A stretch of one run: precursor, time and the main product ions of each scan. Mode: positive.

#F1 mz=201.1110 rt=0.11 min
183.0950	100
173.0614	4
169.0101	11
147.0530	8
129.1011	90
111.0984	30

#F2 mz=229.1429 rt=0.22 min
211.1605	100
193.1712	13
147.1004	42
141.1721	4
129.1011	36
111.1252	6

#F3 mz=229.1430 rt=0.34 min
211.1133	100
193.1051	11
147.0566	42
141.1252	4
129.1026	35
111.0752	7

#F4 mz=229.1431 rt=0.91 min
211.1415	100
193.1258	11
147.1062	39
141.0920	5
129.1032	33

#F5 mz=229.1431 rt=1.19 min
211.7552	4
211.1364	100
193.1329	13
147.0831	45
141.1036	4
129.1025	36
111.0826	6

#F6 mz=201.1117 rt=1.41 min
183.1126	100
169.0354	13
147.1061	7
129.0826	99
111.1206	29
101.1387	5

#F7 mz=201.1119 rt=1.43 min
183.0886	100
169.0022	12
147.0803	7
129.0779	98
111.0747	29
101.0794	4

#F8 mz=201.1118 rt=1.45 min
183.1449	100
169.0308	14
129.0982	98
111.1324	30
101.1413	5

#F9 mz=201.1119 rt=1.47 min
183.0728	100
169.0181	12
147.0750	6
129.0877	96
111.0714	31
101.0770	4

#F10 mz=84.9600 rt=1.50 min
72.9702	6
67.0459	48
59.0820	13
57.0197	100

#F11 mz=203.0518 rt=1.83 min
185.1018	10
143.0851	86
129.1588	100
113.0574	4
112.1438	14
82.9642	7
80.9646	6

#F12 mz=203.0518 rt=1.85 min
185.0760	14
143.1369	100
129.1273	23
112.9911	6

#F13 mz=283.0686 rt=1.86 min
265.0777	6
244.8473	4
240.1653	5
239.0653	100
224.9040	8
223.0619	6
219.2008	16
217.1337	14
214.8388	10
152.9592	39
140.9259	4

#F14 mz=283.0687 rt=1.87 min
265.2162	4
251.1208	4
245.0175	4
240.1306	10
239.0518	100
219.1498	18
217.1578	14
214.8592	6
157.1277	6
152.9592	44
141.0298	5

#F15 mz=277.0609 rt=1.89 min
259.2434	100
245.1235	18
241.0520	38
238.9802	36
231.2528	34
219.1776	70
217.2186	27
211.2213	25
209.0047	28
203.9916	24
203.1176	62
173.2166	29
154.0370	22
148.0449	22

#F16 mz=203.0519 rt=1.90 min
185.1147	73
145.9511	5
143.1420	100
113.1451	27

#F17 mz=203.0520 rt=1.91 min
185.0943	85
173.0525	4
160.1732	7
143.1566	100

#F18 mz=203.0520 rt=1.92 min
185.9535	8
185.1501	51
175.0519	5
160.1455	6
158.0047	11
143.1037	100
116.1518	9
87.9934	16

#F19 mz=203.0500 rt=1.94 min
186.0635	35
185.0566	27
175.0102	7
167.1943	5
160.0304	26
158.0524	4
142.9621	100
117.0634	10
113.1296	11
105.0219	25
88.0284	23

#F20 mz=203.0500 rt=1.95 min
186.0369	42
185.1380	26
175.0986	11
172.1095	24
159.9766	50
158.1829	40
143.0528	100
133.1392	8
117.1060	14
113.0608	7
105.0648	28
88.0303	73

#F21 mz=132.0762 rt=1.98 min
104.1139	6
102.1115	11
90.0927	100
86.1148	24
74.0999	10

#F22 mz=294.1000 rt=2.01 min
248.1049	16
247.1081	5
161.0519	100
160.0798	100
133.0868	14
132.0719	19

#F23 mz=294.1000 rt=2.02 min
248.1402	18
247.1328	5
161.0505	100
160.0699	98
133.1204	12
132.0855	18

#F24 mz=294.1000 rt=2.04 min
248.1380	12
247.1198	6
161.0566	76
160.0552	100
133.0974	9
132.0814	18

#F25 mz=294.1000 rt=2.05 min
248.1385	11
247.1288	7
161.0464	69
160.0786	100
133.0734	9
132.0777	18

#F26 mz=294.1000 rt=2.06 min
248.1254	12
247.1481	6
161.0488	84
160.0724	100
133.0737	10
132.1177	18

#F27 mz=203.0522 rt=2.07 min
186.0416	33
185.0368	100
175.1971	19
172.1872	56
160.0884	25
159.0476	16
158.1838	48
143.0758	55
133.1386	25
125.1530	28
116.1348	27
114.1538	17
100.0782	70
88.1019	27

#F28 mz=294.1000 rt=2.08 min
248.1492	15
247.1687	5
161.0999	98
160.0855	100
133.1305	12
132.1310	17

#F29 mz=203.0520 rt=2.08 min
186.1013	60
185.1477	100
175.1456	54
172.1486	69
171.1159	7
161.0119	10
160.1415	29
159.1367	11
158.2039	64
143.0522	85
126.1615	38
118.0570	10
105.0326	18
88.1199	55

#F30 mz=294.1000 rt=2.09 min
248.1268	13
247.1552	6
161.0544	75
160.0523	100
133.0861	9
132.1010	19

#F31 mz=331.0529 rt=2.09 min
287.1305	100
273.0898	4
269.1326	26
225.0810	10

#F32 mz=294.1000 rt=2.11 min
248.1157	14
247.1692	6
161.0687	90
160.0975	100
133.0578	11
132.0778	17

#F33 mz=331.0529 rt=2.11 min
287.1946	100
269.1060	24
225.1315	12

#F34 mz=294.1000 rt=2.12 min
248.1355	12
247.1435	6
161.0559	79
160.0960	100
133.0778	10
132.1079	18

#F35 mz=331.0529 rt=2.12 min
313.3422	4
287.1371	100
269.1313	30
225.1018	14

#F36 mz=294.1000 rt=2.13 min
248.0859	12
247.1277	6
161.0491	84
160.0833	100
133.0829	11
132.0720	17

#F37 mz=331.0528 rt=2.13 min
287.1299	100
273.1582	4
269.1223	30
225.0956	17

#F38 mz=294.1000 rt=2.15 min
248.1239	14
247.1332	6
161.0432	88
160.0602	100
133.1122	12
132.0938	17

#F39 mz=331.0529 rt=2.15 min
287.1573	100
273.1820	4
269.0891	24
225.0591	14

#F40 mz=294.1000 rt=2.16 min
248.1182	12
247.1718	6
161.0714	87
160.1042	100
133.1157	11
132.1102	18

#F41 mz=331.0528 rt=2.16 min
287.0944	100
269.1167	26
225.0610	12

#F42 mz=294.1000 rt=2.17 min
248.1421	13
247.1540	6
161.0617	82
160.1107	100
133.0990	11
132.0836	18

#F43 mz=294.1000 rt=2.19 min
248.1268	14
247.1003	6
161.0271	85
160.0728	100
133.0724	11
132.0826	20

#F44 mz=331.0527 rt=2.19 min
287.1501	100
269.1566	23
225.2131	14

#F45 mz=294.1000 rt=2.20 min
248.1791	11
247.1637	7
161.0747	71
160.1071	100
133.1125	10
132.1217	19

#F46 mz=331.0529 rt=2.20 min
287.1078	100
269.0692	26
225.0666	14

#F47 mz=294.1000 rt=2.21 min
248.1830	13
247.1490	6
161.0727	74
160.1209	100
133.0733	10
132.0923	17

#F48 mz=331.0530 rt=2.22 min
287.1357	100
269.1064	27
225.0904	11

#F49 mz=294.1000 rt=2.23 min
248.1465	12
247.1380	7
161.0495	76
160.0923	100
133.0868	10
132.0806	18

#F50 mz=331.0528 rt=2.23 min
287.1104	100
269.0854	25
225.0195	13

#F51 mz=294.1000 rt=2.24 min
248.1723	10
247.1372	8
161.0570	65
160.1105	100
133.0873	9
132.1150	17

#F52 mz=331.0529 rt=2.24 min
287.1382	100
269.0682	29
225.0403	13

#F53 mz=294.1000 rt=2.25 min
248.1409	13
247.1692	6
161.0947	86
160.1172	100
133.1114	11
132.1227	19

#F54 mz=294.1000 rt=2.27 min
248.1367	14
247.1304	6
161.0642	89
160.0893	100
133.0701	10
132.0921	17

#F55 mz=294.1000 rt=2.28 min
248.1347	11
247.1385	8
161.0912	70
160.0884	100
133.1129	9
132.1155	19

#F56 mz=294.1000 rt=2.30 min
248.1525	16
247.1671	6
161.0552	97
160.0914	100
133.0982	13
132.0947	19

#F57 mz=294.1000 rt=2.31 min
248.1386	13
247.1459	6
161.0580	82
160.0874	100
133.0946	10
132.0958	18

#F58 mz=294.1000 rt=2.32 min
248.1634	14
247.1602	5
161.0688	95
160.0946	100
133.0999	12
132.0909	18

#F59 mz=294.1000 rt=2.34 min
248.1288	15
247.1947	5
161.0711	100
160.0875	99
133.0801	13
132.0868	18

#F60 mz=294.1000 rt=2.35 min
248.1369	14
247.1255	5
161.0629	97
160.0677	100
133.0932	12
132.0970	18

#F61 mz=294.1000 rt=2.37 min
248.1440	14
247.0981	6
161.0660	84
160.0974	100
133.0975	11
132.0935	18

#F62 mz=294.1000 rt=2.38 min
248.1609	14
247.1664	7
161.0671	81
160.0942	100
133.0820	10
132.0990	18

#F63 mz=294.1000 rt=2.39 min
248.1545	10
247.1464	6
161.0454	62
160.0438	100
133.0897	8
132.0887	18

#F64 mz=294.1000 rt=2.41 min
248.1284	10
247.1580	6
161.0504	61
160.0789	100
133.0955	8
132.1007	17

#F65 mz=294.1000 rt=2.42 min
248.1534	15
247.1440	6
161.0366	93
160.0631	100
133.0847	13
132.0900	17

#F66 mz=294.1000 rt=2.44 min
248.1390	14
247.1028	6
161.0429	90
160.0617	100
133.0726	11
132.0724	19

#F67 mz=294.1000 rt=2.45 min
248.1368	13
247.1303	6
161.0619	87
160.0947	100
133.1103	10
132.0837	17

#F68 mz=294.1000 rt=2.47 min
248.1439	10
247.1604	7
161.0876	65
160.1000	100
133.0936	8
132.1325	18

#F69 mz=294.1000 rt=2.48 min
248.1466	12
247.1223	7
161.0748	66
160.0860	100
133.0824	9
132.0923	18

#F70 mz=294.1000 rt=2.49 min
248.1532	12
247.1422	6
161.0555	75
160.0931	100
133.0922	10
132.1284	19

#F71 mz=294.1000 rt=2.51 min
248.1208	10
247.1201	8
161.0611	67
160.0728	100
133.1054	10
132.1015	18

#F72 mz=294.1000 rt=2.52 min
248.1115	12
247.1258	6
161.0431	82
160.0852	100
133.0734	11
132.0571	17

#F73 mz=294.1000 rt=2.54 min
248.1050	11
247.1424	7
161.0796	73
160.0685	100
133.1057	10
132.0926	19

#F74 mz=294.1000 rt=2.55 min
248.1525	10
247.1167	7
161.0353	64
160.0371	100
133.0731	8
132.0703	18

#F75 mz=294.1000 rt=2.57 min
248.1450	12
247.1406	5
161.0487	79
160.0898	100
133.1004	11
132.0899	19

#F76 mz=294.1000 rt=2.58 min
248.1362	9
247.1217	7
161.0354	61
160.0595	100
133.0895	9
132.0761	17

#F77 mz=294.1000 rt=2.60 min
248.1243	12
247.1015	6
161.0448	76
160.0565	100
133.0884	10
132.1276	18

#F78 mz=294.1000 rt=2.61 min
248.1491	11
247.1551	6
161.0880	68
160.1296	100
133.1242	10
132.1459	17

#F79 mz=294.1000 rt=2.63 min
248.1046	13
247.0934	6
161.0419	81
160.0739	100
133.0723	11
132.0968	19

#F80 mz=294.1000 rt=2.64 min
248.1297	12
247.0974	8
161.0362	66
160.0504	100
133.0654	9
132.0889	18

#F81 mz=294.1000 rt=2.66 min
248.1245	11
247.1388	7
161.0694	79
160.0548	100
133.0901	10
132.1271	19

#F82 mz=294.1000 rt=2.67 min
248.1328	10
247.1498	6
161.0471	62
160.0511	100
133.0915	8
132.0736	18

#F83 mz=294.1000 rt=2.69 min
248.1727	12
247.1002	7
161.0435	70
160.0902	100
133.1026	9
132.0968	20

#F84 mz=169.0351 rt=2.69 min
151.9959	30
151.0828	20
141.0512	100
137.0235	5
127.0284	6
126.0378	8
125.0918	4
123.0844	7

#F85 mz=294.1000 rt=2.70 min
248.1600	12
247.1609	7
161.0839	79
160.1060	100
133.1112	9
132.1397	17

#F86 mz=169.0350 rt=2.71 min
151.9971	36
151.0639	18
141.0548	100
127.0376	6
126.0713	9
125.1035	6

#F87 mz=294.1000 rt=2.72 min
248.1165	12
247.1170	7
161.0322	73
160.0865	100
133.0866	9
132.0769	17

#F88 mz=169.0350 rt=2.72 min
152.0418	38
151.0759	21
141.0571	100
137.1521	6
127.1092	6
126.1437	8
123.1575	8

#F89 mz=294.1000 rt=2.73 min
248.0920	14
247.1501	7
161.0630	76
160.0938	100
133.0940	10
132.1155	18

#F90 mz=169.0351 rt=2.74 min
152.0131	39
151.0436	18
141.0554	100
127.1069	7
126.0091	7
125.0581	5
123.1633	9
109.0840	5

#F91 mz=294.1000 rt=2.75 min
248.1685	12
247.1418	7
161.0686	72
160.0845	100
133.0950	9
132.1165	18

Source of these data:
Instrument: LTQ Orbitrap Velos (Thermo Scientific)
Preparation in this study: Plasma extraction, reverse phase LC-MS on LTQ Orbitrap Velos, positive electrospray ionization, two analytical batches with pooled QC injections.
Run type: pooled QC
Study: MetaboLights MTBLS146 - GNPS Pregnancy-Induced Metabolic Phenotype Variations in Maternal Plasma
